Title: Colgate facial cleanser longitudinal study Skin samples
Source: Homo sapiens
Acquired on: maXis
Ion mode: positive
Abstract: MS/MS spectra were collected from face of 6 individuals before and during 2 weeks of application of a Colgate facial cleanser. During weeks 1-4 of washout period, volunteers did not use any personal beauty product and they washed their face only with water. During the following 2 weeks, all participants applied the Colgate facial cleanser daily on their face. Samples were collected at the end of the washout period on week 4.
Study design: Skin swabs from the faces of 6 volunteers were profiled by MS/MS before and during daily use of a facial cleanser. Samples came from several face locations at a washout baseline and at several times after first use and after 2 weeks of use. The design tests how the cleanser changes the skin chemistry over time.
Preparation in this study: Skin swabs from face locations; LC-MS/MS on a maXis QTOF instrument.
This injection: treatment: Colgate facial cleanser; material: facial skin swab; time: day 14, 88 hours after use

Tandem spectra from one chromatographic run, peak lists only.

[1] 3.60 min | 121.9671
121.9665; 1000 / 103.9586; 100

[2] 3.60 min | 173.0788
173.0782; 1000 / 150.9388; 109

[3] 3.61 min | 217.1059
217.1027; 1000 / 199.1316; 276

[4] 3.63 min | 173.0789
173.0786; 1000 / 153.0909; 173 / 150.0170; 161 / 166.9772; 127 / 149.9367; 73

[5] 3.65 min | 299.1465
239.2359; 1000 / 297.1521; 772 / 257.2469; 752 / 211.0789; 673 / 241.2486; 654 / 275.2574; 654 / 297.2363; 614 / 281.1531; 584 / 196.0774; 564 / 237.2211; 534 / 87.0432; 515 / 239.0995; 505 / 253.2205; 485 / 240.2431; 436 / 237.1272; 396 / 275.0541; 386 / 280.2040; 356 / 238.1452; 336

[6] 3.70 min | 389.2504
389.2504; 1000 / 312.2129; 120 / 285.1115; 117 / 221.1519; 96 / 149.0265; 88 / 183.0624; 82 / 323.1855; 76 / 230.0777; 74 / 325.2022; 74 / 247.0924; 68 / 354.2516; 68 / 380.1549; 68 / 319.1915; 64 / 177.0587; 62 / 353.2376; 61 / 103.0760; 58 / 250.0975; 58 / 387.3271; 58

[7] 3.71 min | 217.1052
135.0759; 1000 / 97.0992; 971 / 185.1129; 857 / 181.1234; 786 / 158.0757; 743 / 121.1033; 714 / 181.0845; 557

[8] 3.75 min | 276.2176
276.2152; 1000 / 203.0842; 268 / 254.0572; 265 / 185.1160; 243 / 107.0665; 191 / 259.0613; 191 / 229.9810; 158 / 261.2458; 147 / 223.2110; 143 / 241.1824; 125 / 211.1600; 59

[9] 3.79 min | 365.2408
305.2070; 1000 / 306.2188; 247 / 304.1953; 170 / 172.1357; 166 / 114.0637; 152 / 237.0948; 152 / 174.0546; 148 / 283.1320; 130 / 346.2045; 128 / 363.1952; 128 / 283.2532; 115 / 167.0691; 107 / 252.2083; 107 / 194.1179; 101 / 321.1633; 99 / 226.1026; 85 / 276.1582; 85 / 327.2206; 83

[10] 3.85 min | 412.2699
412.2725; 1000 / 342.1640; 247 / 101.0576; 195 / 183.1150; 170 / 410.1912; 161 / 141.0868; 154 / 349.2280; 154 / 177.0583; 152 / 351.9073; 145 / 309.2111; 141 / 370.1906; 131 / 125.1005; 127 / 312.1449; 127 / 392.2484; 127 / 301.1415; 125 / 177.1136; 120 / 355.2700; 118 / 245.1620; 113

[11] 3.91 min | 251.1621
251.1585; 1000 / 93.0580; 153 / 245.9722; 148 / 191.0000; 123 / 228.0306; 112 / 177.0939; 82 / 247.0581; 77 / 142.0197; 41

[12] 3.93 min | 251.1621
251.1595; 1000 / 131.1068; 324 / 233.1502; 241 / 115.9566; 180 / 207.1378; 180 / 133.1006; 122 / 133.1771; 47

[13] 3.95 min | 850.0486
807.9960; 1000 / 850.0488; 335 / 808.9932; 275 / 563.9630; 105 / 676.0182; 93 / 451.9584; 75 / 675.9824; 73 / 145.1025; 63 / 255.1523; 63 / 260.8098; 56 / 165.0720; 54 / 147.1164; 51 / 181.0434; 49 / 281.0729; 48 / 111.0411; 46 / 101.0598; 44 / 278.1092; 44 / 373.1157; 43

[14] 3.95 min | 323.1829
323.1836; 1000 / 263.1640; 145 / 264.0409; 118 / 283.2578; 99 / 287.0057; 98 / 182.0939; 82 / 245.9783; 72 / 206.0888; 67 / 167.1096; 66

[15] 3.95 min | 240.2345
240.2327; 1000 / 163.0724; 291 / 125.0991; 288 / 109.0989; 246 / 224.2113; 231 / 131.0353; 186 / 205.0839; 186 / 157.0848; 165 / 195.1227; 150 / 223.2184; 135 / 167.1035; 120 / 199.1675; 117 / 205.1923; 90

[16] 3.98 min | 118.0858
118.0893; 1000 / 95.0333; 186

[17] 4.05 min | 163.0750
105.0326; 1000 / 139.9775; 318 / 105.0714; 283

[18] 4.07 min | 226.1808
226.1828; 1000 / 191.1772; 241 / 202.8698; 223 / 93.0695; 108 / 186.1067; 104 / 189.1297; 86 / 209.1074; 86 / 209.1904; 85 / 133.0865; 79 / 157.1195; 32

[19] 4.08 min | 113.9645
114.0926; 1000 / 113.0251; 264 / 113.0707; 253 / 113.9647; 134

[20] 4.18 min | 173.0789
173.0801; 1000 / 167.9441; 144 / 123.0756; 54

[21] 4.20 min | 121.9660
121.9644; 1000 / 81.0695; 260 / 113.9602; 206

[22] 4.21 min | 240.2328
240.2339; 1000 / 95.0851; 688 / 163.0837; 509 / 119.0895; 401 / 105.0310; 278 / 222.1600; 278 / 138.9864; 260 / 168.9967; 260 / 191.1785; 250 / 83.0822; 231 / 181.0911; 226 / 109.0993; 222 / 194.1538; 217 / 176.9377; 179 / 221.1429; 170

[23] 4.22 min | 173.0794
173.0782; 1000 / 155.1135; 199 / 98.0992; 160 / 131.9287; 44 / 130.8722; 23

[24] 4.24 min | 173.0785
173.0766; 1000 / 109.1042; 129

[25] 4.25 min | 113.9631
114.0855; 1000 / 113.9606; 99

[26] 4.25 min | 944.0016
943.9941; 1000 / 153.0951; 241 / 395.2351; 169 / 859.5249; 159 / 175.0951; 154 / 195.1373; 149 / 780.4642; 149 / 351.2118; 140 / 486.9855; 137 / 783.8785; 135 / 617.1799; 130 / 774.2328; 128 / 368.0451; 125 / 698.3978; 125 / 494.2903; 123 / 199.1004; 120 / 271.1325; 120 / 695.0493; 120

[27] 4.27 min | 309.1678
309.1683; 1000 / 233.1865; 215 / 167.1098; 199 / 173.0069; 174 / 133.1004; 164 / 251.2352; 153 / 100.0782; 143 / 291.2016; 143 / 245.1933; 130 / 213.1857; 125 / 227.1948; 110 / 137.0947; 107 / 307.1452; 105 / 303.1958; 102 / 209.1144; 92 / 286.9812; 90 / 207.0979; 87 / 268.9791; 84

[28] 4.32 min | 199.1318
125.0967; 1000 / 102.0925; 775 / 163.1572; 613 / 181.1570; 567 / 137.0066; 478 / 126.0599; 459 / 158.9626; 450 / 187.8653; 117

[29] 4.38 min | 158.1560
158.1549; 1000 / 158.0821; 167

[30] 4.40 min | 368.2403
368.2396; 1000 / 317.2008; 412 / 366.1435; 215 / 277.2160; 207 / 199.1660; 202 / 95.0850; 196 / 254.1476; 193 / 341.1735; 193 / 357.2301; 188 / 305.1519; 180 / 125.0917; 177 / 280.1312; 152 / 311.1372; 141 / 347.1774; 141 / 342.0831; 138 / 339.0249; 124 / 309.1940; 119 / 307.1581; 113
